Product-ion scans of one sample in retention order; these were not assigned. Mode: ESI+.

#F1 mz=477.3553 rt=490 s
95.085 6
107.088 6
119.088 6
131.091 9
133.108 7
139.111 6
150.150 6
179.107 5
189.186 6
227.190 6
261.143 5
283.163 6
297.227 6
303.013 6
321.245 6
461.334 10
475.336 12
475.410 7
477.353 100

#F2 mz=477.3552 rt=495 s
95.051 4
135.052 4
151.112 4
181.083 5
191.100 4
193.085 3
201.080 5
275.276 3
320.183 4
389.197 4
471.793 4
474.356 4
475.303 4
477.355 100

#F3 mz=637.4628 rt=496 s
95.088 6
123.080 6
125.096 13
151.113 6
167.104 7
183.103 7
199.132 8
203.137 5
211.093 7
217.159 5
273.185 5
277.176 6
359.244 9
360.252 5
381.224 12
382.226 6
455.374 18
477.351 21
479.352 6
634.443 7
635.446 23
637.463 100

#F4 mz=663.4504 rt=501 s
95.087 9
177.090 6
181.083 6
184.076 13
211.090 8
307.187 7
383.144 8
407.199 10
409.198 6
409.242 6
439.201 25
475.343 13
495.266 62
496.267 22
505.345 10
551.327 19
552.331 15
607.386 18
608.398 10
660.466 10
661.461 37
663.444 100

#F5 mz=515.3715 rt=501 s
93.070 3
109.065 8
109.099 3
119.088 3
121.099 3
139.076 3
147.090 3
151.077 6
163.079 3
163.110 8
164.115 5
179.145 3
193.080 3
221.156 4
233.114 15
234.124 3
235.135 3
261.146 100
262.151 21
263.151 3
313.271 3
341.302 5

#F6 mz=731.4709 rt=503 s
95.056 10
151.071 9
162.099 15
171.121 9
175.136 14
209.119 9
227.130 12
241.153 13
249.105 24
250.112 9
313.278 11
396.222 10
401.226 10
402.229 13
475.237 15
476.259 10
545.371 11
570.479 10
696.470 10
729.444 20
729.515 19
731.475 100

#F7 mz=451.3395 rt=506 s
105.074 10
108.095 6
115.044 7
137.094 7
157.102 6
159.118 7
170.033 7
184.134 8
189.055 7
248.185 7
265.144 6
295.075 6
298.269 6
321.139 6
331.166 6
351.222 6
367.198 8
378.332 6
405.294 13
406.303 11
431.273 6
451.338 100

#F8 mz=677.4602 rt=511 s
111.080 11
125.096 15
135.119 19
157.125 13
171.105 14
231.136 16
233.115 14
317.170 19
318.176 16
393.221 13
395.214 14
418.234 22
419.248 13
421.254 13
517.335 12
519.399 13
521.372 13
523.353 14
551.327 13
674.472 37
675.470 58
677.463 100

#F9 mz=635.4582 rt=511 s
89.040 7
100.113 10
133.109 6
137.103 5
156.115 5
157.110 5
179.058 6
197.076 7
197.120 5
211.095 64
212.099 8
217.122 7
225.093 6
266.165 5
349.159 6
375.213 5
589.416 6
615.419 6
617.461 5
632.463 8
633.432 60
635.459 100

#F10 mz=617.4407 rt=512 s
95.052 5
109.104 10
149.098 6
175.144 7
180.078 6
191.185 7
247.135 5
261.149 9
263.167 7
333.168 22
333.206 8
335.192 7
359.182 12
361.201 17
365.225 8
393.353 10
411.364 10
412.375 7
455.988 10
477.356 15
615.423 21
617.437 100

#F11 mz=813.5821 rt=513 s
96.052 35
117.092 100
133.101 55
171.104 44
175.133 47
184.072 47
191.105 45
213.116 43
227.129 37
233.173 47
275.135 36
275.202 34
334.170 34
369.225 36
447.280 35
491.271 37
571.402 43
603.399 37
616.417 38
795.559 36
810.514 53
811.565 68

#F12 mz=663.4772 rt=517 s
125.098 10
135.118 9
161.137 14
209.113 11
223.135 11
289.153 10
347.230 10
379.212 9
404.250 11
405.230 9
405.256 13
407.236 15
408.246 10
447.287 11
503.372 11
602.409 9
612.403 9
660.454 10
660.478 9
661.358 13
661.466 67
663.479 100

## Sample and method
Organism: Homo sapiens
MS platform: maXis
Sample: clinical group: transplant recipients, chronic illness; time: clinic visit; method: reverse phase C18, ESI positive, maXis Impact HD; material: face skin swab; treatment: immunosuppressant therapy after organ transplant; extract: methanol 100%; side: Left
Study: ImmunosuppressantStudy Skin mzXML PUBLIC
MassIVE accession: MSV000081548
